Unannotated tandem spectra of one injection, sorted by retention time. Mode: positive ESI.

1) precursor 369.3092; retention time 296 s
266.2470 / 100
267.2527 / 43
112.0770 / 31
149.1287 / 24
179.0511 / 23
353.2347 / 22
367.1944 / 22
339.2410 / 22
271.1257 / 21
320.1665 / 21
121.0398 / 20
316.2835 / 19
350.2302 / 19
268.7610 / 19

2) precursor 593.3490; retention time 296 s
593.3478 / 100
309.2448 / 49
591.3142 / 23
146.0929 / 20
175.1439 / 20
177.0961 / 20
235.1374 / 20
370.0548 / 19
590.3014 / 19
277.1786 / 18
547.2130 / 18
288.1942 / 18
368.1987 / 18
381.2432 / 18

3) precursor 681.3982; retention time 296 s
681.4018 / 100
679.3458 / 24
267.1698 / 17
393.2178 / 16
133.0919 / 15
365.1458 / 15
679.4124 / 15
156.0480 / 14
248.1520 / 14
482.8056 / 14
391.1938 / 14
608.3636 / 14
226.2071 / 13
262.2248 / 13

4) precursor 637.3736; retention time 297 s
637.3738 / 100
635.3074 / 23
635.3661 / 21
205.1271 / 18
622.3930 / 15
95.0848 / 15
634.3436 / 14
307.1270 / 13
470.2302 / 12
579.6642 / 12
471.2869 / 12
528.6013 / 12
121.0639 / 11
251.1421 / 11

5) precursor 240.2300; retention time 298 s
240.2338 / 100
95.0926 / 21
217.1158 / 19
85.0577 / 16
131.0815 / 16
144.9970 / 16
165.0903 / 16
223.1145 / 15
237.0803 / 14
162.0876 / 14
179.1443 / 14
118.9993 / 14
221.1059 / 14
190.0273 / 13

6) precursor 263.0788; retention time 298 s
263.0814 / 100
235.0850 / 15
138.1033 / 9
156.0556 / 9
124.9907 / 9
233.1301 / 8
185.0781 / 8
220.0961 / 8
246.9886 / 8
88.0779 / 8
243.0989 / 8
219.0915 / 8
180.0730 / 7
233.0542 / 7

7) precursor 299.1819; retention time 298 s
299.1837 / 100
266.2448 / 54
297.2410 / 50
265.2195 / 43
149.1094 / 42
200.1245 / 41
275.0812 / 38
127.0124 / 38
141.0979 / 38
297.1656 / 37
284.2556 / 36
283.0844 / 35
175.1098 / 35
95.0926 / 34

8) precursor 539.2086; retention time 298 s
539.2076 / 100
537.3417 / 63
245.1332 / 46
517.1821 / 46
295.1097 / 34
279.1980 / 32
217.1041 / 32
285.2324 / 32
358.1600 / 30
254.1186 / 30
294.1986 / 28
404.4759 / 28
453.9417 / 28
340.9680 / 27

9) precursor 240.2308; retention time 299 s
240.2292 / 100
208.0904 / 28
163.1143 / 19
216.0860 / 17
165.0980 / 16
211.0834 / 14
183.1727 / 14
163.0740 / 13
184.0681 / 13
199.0602 / 12
230.0777 / 12
139.1191 / 11
166.0598 / 11
123.0868 / 10

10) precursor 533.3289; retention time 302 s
515.3090 / 100
217.1418 / 97
245.1374 / 95
329.1423 / 94
210.8464 / 83
234.0048 / 82
117.0900 / 80
433.3632 / 79
163.1139 / 77
191.0946 / 77
367.2266 / 77
133.0835 / 76
203.1220 / 76
415.2165 / 74

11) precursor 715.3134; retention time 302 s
715.3065 / 100
313.2354 / 49
407.2148 / 38
339.1018 / 35
215.1407 / 31
133.0850 / 29
111.0817 / 28
221.1441 / 28
227.2218 / 28
145.1022 / 27
149.0462 / 27
227.1319 / 27
339.1860 / 27
119.0881 / 27

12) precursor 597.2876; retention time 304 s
597.2885 / 100
285.2905 / 29
311.1261 / 24
409.1823 / 20
289.1398 / 16
240.2313 / 15
578.3234 / 15
423.2018 / 14
528.5416 / 13
289.1770 / 13
297.1537 / 13
437.1998 / 13
191.1303 / 11
325.2177 / 11

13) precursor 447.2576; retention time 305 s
273.1671 / 100
429.2499 / 79
231.1210 / 74
213.1135 / 63
97.1058 / 51
245.1349 / 47
133.0631 / 46
264.1307 / 45
183.1171 / 40
243.1545 / 40
297.1271 / 40
384.2130 / 40
402.2757 / 39
89.0600 / 38

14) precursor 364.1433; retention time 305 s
341.1262 / 100
167.0628 / 75
154.9264 / 62
359.1339 / 49
141.1309 / 49
189.1349 / 44
135.1084 / 43
105.0686 / 42
87.0455 / 41
132.1670 / 41
101.0888 / 40
250.1507 / 39
172.9417 / 38
221.1264 / 37

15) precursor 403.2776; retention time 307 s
270.2424 / 100
359.1507 / 24
163.1040 / 15
271.2444 / 14
341.1323 / 13
403.2728 / 13
135.1177 / 12
364.1386 / 11
102.0645 / 10
217.1977 / 9
226.2164 / 9
97.0644 / 9
351.1927 / 9
365.3320 / 9

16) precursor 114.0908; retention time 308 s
114.0897 / 100
94.0254 / 14

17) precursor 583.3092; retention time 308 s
583.3115 / 100
395.2048 / 31
133.0987 / 19
293.2170 / 17
129.0681 / 17
134.0862 / 16
565.2810 / 15
171.1521 / 15
227.1270 / 15
241.1621 / 15
564.8558 / 14
204.1317 / 14
457.2039 / 14
109.0960 / 14

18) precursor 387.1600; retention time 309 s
341.1263 / 100
359.1424 / 33
190.9511 / 26
343.1273 / 26
342.1417 / 26
154.9293 / 25
385.2113 / 25
382.1566 / 23
305.1006 / 22
377.1335 / 22
284.2503 / 21
136.9229 / 20
364.1498 / 19
185.1480 / 18

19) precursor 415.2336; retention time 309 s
335.2763 / 100
119.0873 / 99
134.0929 / 72
120.0858 / 56
405.2751 / 46
407.3026 / 41
286.1861 / 40
267.1118 / 39
415.2393 / 37
97.0995 / 36
197.1487 / 36
153.0920 / 34
202.8668 / 33
336.2995 / 33

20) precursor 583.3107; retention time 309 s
171.1381 / 100
171.0995 / 85
263.1685 / 50
502.4112 / 46
311.2583 / 44
581.3387 / 44
207.1332 / 43
295.1647 / 43
539.3448 / 43
258.1905 / 42
223.1467 / 41
381.1870 / 40
543.2390 / 40
213.1059 / 39

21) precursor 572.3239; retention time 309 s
289.1447 / 100
187.0952 / 27
555.3119 / 25
385.2151 / 24
123.0801 / 22
413.2168 / 19
120.9569 / 18
284.1049 / 16
227.1185 / 16
247.1287 / 15
570.3635 / 14
288.8286 / 14
162.1784 / 13
141.0929 / 13

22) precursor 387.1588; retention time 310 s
341.1309 / 100
172.9462 / 66
342.1422 / 33
364.1391 / 31
293.2089 / 30
359.1520 / 30
377.1513 / 30
136.9197 / 28
369.2710 / 27
280.0751 / 27
309.2167 / 27
161.9709 / 24
324.1910 / 24
329.1997 / 24

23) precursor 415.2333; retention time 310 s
335.2773 / 100
119.0839 / 53
89.0580 / 33
195.1210 / 32
177.1118 / 28
254.2577 / 28
229.2216 / 27
336.2765 / 27
95.0905 / 23
127.1138 / 21
249.1831 / 21
255.1237 / 20
281.1374 / 20
377.2578 / 20

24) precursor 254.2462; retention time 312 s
254.2473 / 100
125.0928 / 19
172.0506 / 16
100.0839 / 16
95.0886 / 16
111.0774 / 15
197.1461 / 15
97.0937 / 14
177.1251 / 14
191.1055 / 14
136.1293 / 13
219.1884 / 13
109.0981 / 12
210.1051 / 10

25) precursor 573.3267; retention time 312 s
289.1402 / 100
120.9533 / 60
228.1316 / 32
290.1441 / 26
107.0831 / 23
311.1182 / 22
206.0905 / 22
242.1356 / 21
413.2541 / 21
230.1135 / 21
273.1325 / 21
410.2006 / 20
227.1194 / 20
546.2831 / 20

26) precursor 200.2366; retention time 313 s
200.2347 / 100
159.1383 / 16
197.2186 / 11
97.0663 / 11
95.0867 / 10
183.1385 / 10
125.0950 / 9
156.0653 / 8
177.1435 / 8
153.0945 / 7
153.1339 / 7
182.1176 / 6
176.9716 / 6

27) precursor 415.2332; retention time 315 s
268.2607 / 100
335.2736 / 59
413.2095 / 51
229.2127 / 46
177.1167 / 35
256.2268 / 34
133.0813 / 33
189.1047 / 33
415.2342 / 32
231.1460 / 32
251.1483 / 30
286.1392 / 30
151.0917 / 30
279.2275 / 29

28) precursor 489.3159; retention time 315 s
254.2450 / 100
133.0976 / 42
335.2762 / 36
268.1421 / 31
227.1275 / 31
473.3345 / 30
157.0453 / 30
193.1694 / 29
286.1930 / 29
473.2721 / 29
281.1678 / 29
202.1372 / 28
297.2304 / 28
452.2641 / 28

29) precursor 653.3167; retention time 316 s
213.9662 / 100
341.1285 / 74
359.1443 / 56
195.9564 / 44
311.9403 / 40
651.3536 / 38
323.1165 / 35
509.3178 / 34
208.9589 / 34
109.0732 / 33
342.1293 / 33
127.1444 / 32
151.1088 / 32
364.1475 / 31

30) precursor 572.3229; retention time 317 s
289.1402 / 100
253.1844 / 56
569.2884 / 52
227.1267 / 51
227.1558 / 49
245.1384 / 47
455.2656 / 42
290.1471 / 41
439.2604 / 37
138.9759 / 36
429.2511 / 35
109.1020 / 34
283.1866 / 34
397.2348 / 34

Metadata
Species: Homo sapiens
MS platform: maXis
Preparation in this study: Moist swabs (50% ethanol) extracted in ethanol-water 1:1; reverse phase C18 LC, positive electrospray on a maXis Impact HD QTOF; amitriptyline as internal standard.
Run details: extract: ethanol-water (1:1); clinical group: healthy; method: C18 reverse phase, ESI positive, maXis Impact HD; material: skin swab, index finger
Study: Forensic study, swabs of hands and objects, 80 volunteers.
